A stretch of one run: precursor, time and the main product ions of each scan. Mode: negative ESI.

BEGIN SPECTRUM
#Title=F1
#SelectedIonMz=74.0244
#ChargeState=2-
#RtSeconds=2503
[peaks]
mz: 57.993; i: 54.5
mz: 58.005; i: 16.0
mz: 59.013; i: 2.9
mz: 63.888; i: 2.5
mz: 64.002; i: 2.3
mz: 66.688; i: 2.4
mz: 70.883; i: 2.3
mz: 74.024; i: 100.0
mz: 83.210; i: 2.4
mz: 93.181; i: 2.4
END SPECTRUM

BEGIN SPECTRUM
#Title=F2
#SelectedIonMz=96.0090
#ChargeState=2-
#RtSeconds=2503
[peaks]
mz: 52.019; i: 47.8
mz: 68.014; i: 43.8
mz: 74.682; i: 7.4
mz: 76.955; i: 6.7
mz: 77.729; i: 6.9
mz: 77.969; i: 94.4
mz: 96.009; i: 100.0
mz: 102.916; i: 6.1
mz: 107.901; i: 6.9
mz: 110.150; i: 6.2
END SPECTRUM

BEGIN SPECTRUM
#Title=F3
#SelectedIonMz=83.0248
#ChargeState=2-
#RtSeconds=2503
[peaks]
mz: 55.309; i: 3.8
mz: 62.019; i: 3.4
mz: 65.014; i: 21.6
mz: 65.915; i: 3.3
mz: 65.998; i: 3.2
mz: 70.516; i: 3.3
mz: 70.902; i: 3.5
mz: 73.354; i: 3.4
mz: 73.817; i: 4.0
mz: 83.025; i: 100.0
END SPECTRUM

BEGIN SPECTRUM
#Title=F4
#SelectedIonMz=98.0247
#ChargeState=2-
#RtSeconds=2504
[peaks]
mz: 71.013; i: 0.8
mz: 79.146; i: 0.5
mz: 80.272; i: 0.5
mz: 81.545; i: 0.5
mz: 98.025; i: 100.0
mz: 103.995; i: 0.5
mz: 117.508; i: 0.6
END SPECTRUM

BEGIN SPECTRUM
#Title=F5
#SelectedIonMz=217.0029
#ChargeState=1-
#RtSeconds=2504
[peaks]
mz: 59.013; i: 100.0
mz: 174.993; i: 42.0
mz: 217.003; i: 6.9
END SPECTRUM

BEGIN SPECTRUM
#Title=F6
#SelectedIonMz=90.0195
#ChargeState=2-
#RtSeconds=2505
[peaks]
mz: 53.252; i: 12.9
mz: 53.976; i: 10.7
mz: 58.432; i: 10.7
mz: 60.236; i: 11.3
mz: 71.256; i: 14.0
mz: 83.559; i: 11.9
mz: 84.527; i: 11.7
mz: 90.019; i: 100.0
mz: 97.304; i: 12.8
END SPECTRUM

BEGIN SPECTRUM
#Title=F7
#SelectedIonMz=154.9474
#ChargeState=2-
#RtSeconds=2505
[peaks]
mz: 59.013; i: 6.1
mz: 72.993; i: 1.3
mz: 76.703; i: 1.2
mz: 84.045; i: 1.4
mz: 109.075; i: 1.1
mz: 111.056; i: 1.1
mz: 120.154; i: 1.1
mz: 130.401; i: 1.1
mz: 154.947; i: 100.0
mz: 172.958; i: 5.8
END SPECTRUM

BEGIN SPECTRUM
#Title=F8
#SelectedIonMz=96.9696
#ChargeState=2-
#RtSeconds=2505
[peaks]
mz: 78.959; i: 100.0
mz: 96.970; i: 18.8
END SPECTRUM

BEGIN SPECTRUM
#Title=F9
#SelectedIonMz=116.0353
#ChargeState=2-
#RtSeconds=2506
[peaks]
mz: 72.045; i: 22.6
mz: 73.029; i: 12.7
mz: 74.024; i: 100.0
mz: 98.025; i: 16.2
mz: 116.035; i: 15.1
END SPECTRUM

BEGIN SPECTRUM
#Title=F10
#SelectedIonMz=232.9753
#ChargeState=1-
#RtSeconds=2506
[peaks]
mz: 59.013; i: 100.0
mz: 188.986; i: 5.8
END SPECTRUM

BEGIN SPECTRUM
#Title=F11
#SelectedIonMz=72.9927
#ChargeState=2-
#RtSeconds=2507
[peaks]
mz: 55.270; i: 0.7
mz: 55.728; i: 0.6
mz: 59.345; i: 0.8
mz: 65.857; i: 0.7
mz: 67.210; i: 0.7
mz: 71.291; i: 0.8
mz: 72.993; i: 100.0
mz: 77.545; i: 0.8
END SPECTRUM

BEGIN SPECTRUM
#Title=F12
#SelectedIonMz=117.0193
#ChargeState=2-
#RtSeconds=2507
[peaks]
mz: 73.029; i: 100.0
mz: 99.009; i: 11.2
mz: 117.019; i: 26.6
END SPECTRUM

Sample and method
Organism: Mus musculus
MS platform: Thermo Exactive Plus Orbitrap
Treatment: cystine starvation plus LPS
Time: 9 h
Genotype: wild type
Material: bone marrow-derived macrophages
Method: HILIC, negative mode
Run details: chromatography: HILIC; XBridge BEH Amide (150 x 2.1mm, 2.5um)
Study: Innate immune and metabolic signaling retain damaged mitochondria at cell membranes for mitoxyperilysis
